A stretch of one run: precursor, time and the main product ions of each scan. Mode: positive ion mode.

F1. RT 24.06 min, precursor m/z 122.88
56.93 (56), 66.92 (95), 80.86 (673), 81.91 (84), 92.95 (21), 94.10 (33), 94.97 (472), 104.88 (33), 122.93 (999)

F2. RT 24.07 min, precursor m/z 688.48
333.26 (252), 441.29 (255), 514.34 (248), 542.46 (343), 547.36 (242), 549.40 (258), 587.43 (321), 615.44 (999), 632.42 (736), 670.52 (300)

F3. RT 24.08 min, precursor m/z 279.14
120.95 (168), 132.99 (263), 134.84 (183), 149.03 (337), 191.10 (203), 204.86 (170), 220.94 (172), 233.20 (205), 243.12 (388), 261.17 (999)

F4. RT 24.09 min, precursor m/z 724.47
495.44 (151), 529.26 (131), 543.34 (122), 557.36 (185), 583.48 (421), 597.42 (999), 609.43 (164), 623.39 (266), 696.52 (131), 706.55 (179)

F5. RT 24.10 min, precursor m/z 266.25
94.89 (215), 95.92 (288), 108.94 (171), 177.92 (201), 180.98 (202), 182.03 (999), 183.12 (699), 196.09 (307), 224.10 (230), 248.10 (447)

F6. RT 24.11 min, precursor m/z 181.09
67.85 (372), 70.80 (524), 111.96 (446), 113.97 (537), 122.97 (312), 124.11 (242), 124.96 (805), 151.99 (392), 163.04 (420), 166.04 (999)

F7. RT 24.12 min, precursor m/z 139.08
68.89 (74), 82.89 (70), 92.93 (103), 94.85 (152), 95.89 (78), 96.92 (438), 97.83 (245), 110.84 (220), 120.96 (999), 138.97 (310)

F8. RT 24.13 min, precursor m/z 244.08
90.82 (131), 116.84 (569), 128.92 (133), 131.00 (197), 142.95 (374), 144.87 (999), 170.95 (425), 173.96 (162), 188.04 (529), 216.17 (171)

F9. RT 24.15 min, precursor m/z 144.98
90.85 (25), 103.83 (999), 104.99 (38), 117.02 (407), 130.04 (62), 145.00 (266)

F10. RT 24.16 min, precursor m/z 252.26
94.87 (535), 96.89 (410), 137.06 (388), 142.08 (392), 161.00 (999), 170.14 (351), 179.05 (576), 196.20 (469), 209.99 (420), 234.26 (489)

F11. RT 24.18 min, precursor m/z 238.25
80.87 (258), 82.92 (214), 94.79 (203), 108.94 (191), 122.91 (372), 151.02 (471), 168.05 (999), 182.02 (331), 196.25 (240), 220.18 (336)

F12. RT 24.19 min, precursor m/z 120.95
78.93 (176), 92.79 (999), 102.98 (21), 104.90 (243), 120.97 (350)

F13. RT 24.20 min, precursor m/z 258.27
105.00 (72), 116.89 (510), 129.92 (72), 143.01 (214), 144.92 (999), 161.03 (72), 171.04 (263), 188.01 (504), 202.09 (78), 230.01 (226)

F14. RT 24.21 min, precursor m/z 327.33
98.91 (197), 122.96 (154), 136.99 (150), 196.87 (150), 215.00 (215), 282.14 (153), 290.59 (152), 299.31 (999), 309.16 (840), 327.02 (411)

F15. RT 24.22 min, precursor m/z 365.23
249.05 (144), 277.31 (207), 291.30 (95), 305.16 (602), 307.23 (334), 319.04 (92), 321.36 (119), 329.40 (112), 347.18 (999), 365.35 (180)

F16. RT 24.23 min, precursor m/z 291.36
150.89 (242), 163.04 (236), 177.27 (152), 215.13 (255), 233.12 (325), 245.19 (275), 249.07 (174), 273.21 (999), 276.08 (194), 291.15 (479)

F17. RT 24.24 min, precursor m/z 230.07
90.89 (422), 128.81 (680), 130.90 (999), 131.97 (265), 145.93 (408), 155.96 (128), 156.98 (278), 174.06 (797), 188.08 (175), 202.11 (229)

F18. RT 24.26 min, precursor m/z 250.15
80.85 (106), 94.87 (362), 106.88 (85), 109.00 (178), 134.93 (202), 148.97 (271), 151.08 (114), 158.97 (250), 177.00 (999), 194.12 (94)

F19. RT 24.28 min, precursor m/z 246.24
104.93 (318), 119.05 (235), 131.04 (292), 143.04 (148), 144.89 (673), 147.05 (999), 173.03 (882), 190.05 (187), 218.11 (175), 228.14 (249)

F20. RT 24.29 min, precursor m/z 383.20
253.07 (123), 266.89 (391), 281.11 (164), 323.00 (102), 327.17 (999), 347.26 (89), 351.22 (156), 365.30 (170), 368.22 (159), 383.10 (97)

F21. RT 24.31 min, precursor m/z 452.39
204.13 (82), 235.02 (155), 249.06 (131), 251.15 (74), 277.00 (999), 279.16 (40), 313.07 (37), 350.19 (544), 379.34 (41), 434.17 (92)

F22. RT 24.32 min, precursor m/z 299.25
98.92 (249), 187.19 (144), 199.05 (140), 238.06 (238), 253.13 (259), 254.23 (405), 258.15 (177), 268.19 (999), 281.17 (683), 282.24 (161)

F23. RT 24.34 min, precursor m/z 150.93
80.90 (292), 83.02 (88), 92.91 (71), 94.93 (777), 106.90 (213), 108.90 (999), 122.18 (97), 122.96 (466), 133.00 (222), 151.04 (108)

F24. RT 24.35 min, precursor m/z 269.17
108.92 (532), 122.94 (582), 126.99 (397), 137.03 (563), 163.01 (161), 177.15 (265), 191.12 (350), 227.15 (174), 233.17 (999), 251.16 (681)

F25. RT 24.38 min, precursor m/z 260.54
105.01 (197), 118.98 (207), 131.08 (290), 145.06 (492), 147.06 (999), 160.86 (248), 172.78 (592), 187.07 (199), 190.12 (198), 242.07 (206)

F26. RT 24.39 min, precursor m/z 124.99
66.88 (44), 68.91 (60), 78.87 (21), 80.90 (74), 82.91 (183), 83.86 (22), 94.97 (22), 96.92 (658), 107.01 (999), 124.96 (312)

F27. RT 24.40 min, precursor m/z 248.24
92.92 (141), 106.85 (216), 133.05 (129), 141.96 (450), 146.93 (180), 149.10 (999), 166.02 (314), 167.08 (195), 175.05 (215), 192.11 (390)

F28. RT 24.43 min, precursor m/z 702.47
335.24 (650), 361.22 (636), 363.29 (667), 369.32 (697), 441.33 (699), 598.59 (648), 628.91 (976), 629.67 (952), 646.25 (999), 684.34 (842)

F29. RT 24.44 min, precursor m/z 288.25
118.99 (216), 132.94 (170), 144.95 (105), 154.04 (147), 158.95 (229), 170.08 (130), 173.00 (293), 175.01 (770), 200.97 (999), 270.13 (119)

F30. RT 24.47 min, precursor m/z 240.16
80.87 (203), 82.92 (237), 94.92 (709), 108.95 (937), 122.93 (246), 182.90 (999), 198.95 (183), 212.14 (326), 222.04 (238), 240.24 (845)

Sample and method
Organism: Echinacea purpurea
Acquired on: LTQ XL
Preparation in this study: Plant material and supplements extracted; some extracts fractionated by water-methanol steps; analysed by LC-MS/MS on an LTQ XL.
Sample: material: root extract
Title: Analysis of botanicals and botanical supplements by LC-MS/MS-based molecular networking: approaches for annotating plant metabolites and authentication
Accession: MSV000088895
